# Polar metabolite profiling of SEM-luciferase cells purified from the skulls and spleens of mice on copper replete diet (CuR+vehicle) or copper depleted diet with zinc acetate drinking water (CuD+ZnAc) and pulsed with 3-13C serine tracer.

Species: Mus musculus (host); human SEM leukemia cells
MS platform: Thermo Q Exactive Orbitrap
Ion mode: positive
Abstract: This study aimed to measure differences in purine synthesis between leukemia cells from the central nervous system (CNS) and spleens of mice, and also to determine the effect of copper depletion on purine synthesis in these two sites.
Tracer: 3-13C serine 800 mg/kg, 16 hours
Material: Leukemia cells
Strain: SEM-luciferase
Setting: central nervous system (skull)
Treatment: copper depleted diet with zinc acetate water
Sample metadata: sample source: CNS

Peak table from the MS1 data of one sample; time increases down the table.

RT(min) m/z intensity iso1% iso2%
16.17 710.331 8.5e4 - -
16.17 196.169 7.2e4 - -
16.17 70.065 6.3e4 - -
16.19 139.075 7.8e4 - -
16.19 283.069 7.0e4 - -
16.21 383.380 2.2e5 - -
16.21 238.176 9.4e4 - -
16.21 183.101 7.9e4 - -
16.21 194.080 7.7e4 - -
16.21 282.270 7.0e4 - -
16.21 226.104 6.2e4 - -
16.21 155.117 6.1e4 - -
16.23 238.085 9.4e4 - -
16.23 277.170 7.3e4 - -
16.23 358.184 6.1e4 - -
16.25 302.221 6.9e4 - -
16.25 162.054 6.6e4 - -
16.25 184.169 6.0e4 - -
16.27 384.384 6.6e4 - -
16.29 242.134 6.6e4 - -
16.31 577.380 6.5e4 - -
16.31 252.117 6.4e4 - -
16.33 358.279 7.0e4 - -
16.33 244.018 6.6e4 - -
16.35 709.902 1.3e5 - -
16.35 274.249 9.7e4 - -
16.35 227.099 7.6e4 - -
16.35 464.345 7.2e4 - -
16.35 437.320 6.1e4 - -
16.35 236.123 6.1e4 - -
16.37 224.089 8.3e4 - -
16.37 183.039 8.0e4 - -
16.37 375.918 6.4e4 - -
16.37 245.216 6.4e4 - -
16.37 120.090 6.2e4 - -
16.37 214.105 6.0e4 - -
16.39 176.102 3.8e5 - -
16.39 301.273 9.7e4 - -
16.39 208.095 8.3e4 - -
16.39 752.483 8.2e4 - -
16.39 254.169 7.9e4 - -
16.39 224.161 7.0e4 - -
16.39 300.205 6.7e4 - -
16.39 216.120 6.5e4 - -
16.41 289.239 2.6e5 - -
16.41 436.317 1.9e5 - -
16.41 339.248 1.9e5 - -
16.41 146.092 1.0e5 - -
16.41 828.059 8.7e4 - -
16.41 183.137 7.8e4 - -
16.41 356.263 7.6e4 - -
16.41 180.174 7.5e4 - -
16.41 227.125 7.0e4 - -
16.41 167.106 6.7e4 - -
16.41 614.450 6.2e4 - -
16.43 396.177 8.0e4 - -
16.43 828.226 7.8e4 - -
16.43 230.134 7.7e4 - -
16.43 268.147 6.3e4 - -
16.44 310.299 7.7e4 - -
16.44 121.039 6.9e4 - -
16.44 202.107 6.7e4 - -
16.46 193.122 7.3e4 - -
16.46 284.212 6.5e4 - -
16.48 710.188 1.2e5 - -
16.48 114.066 6.9e4 - -
16.48 208.059 6.0e4 - -
16.52 119.085 2.5e5 - -
16.52 224.976 7.2e4 - -
16.52 169.133 7.1e4 - -
16.52 280.181 6.7e4 - -
16.52 156.990 6.2e4 - -
16.52 665.432 6.2e4 - -
16.64 710.332 8.9e4 - -
16.72 119.085 2.3e5 - -
16.72 244.018 6.4e4 - -
16.76 115.086 6.1e4 - -
16.78 118.082 8.0e4 - -
16.80 164.102 1.6e5 - -
16.82 710.189 6.4e4 - -
16.92 351.921 7.0e4 - -
16.96 709.759 8.7e4 - -
16.96 162.054 6.7e4 - -
17.07 179.034 1.2e5 - -
17.09 119.085 2.4e5 - -
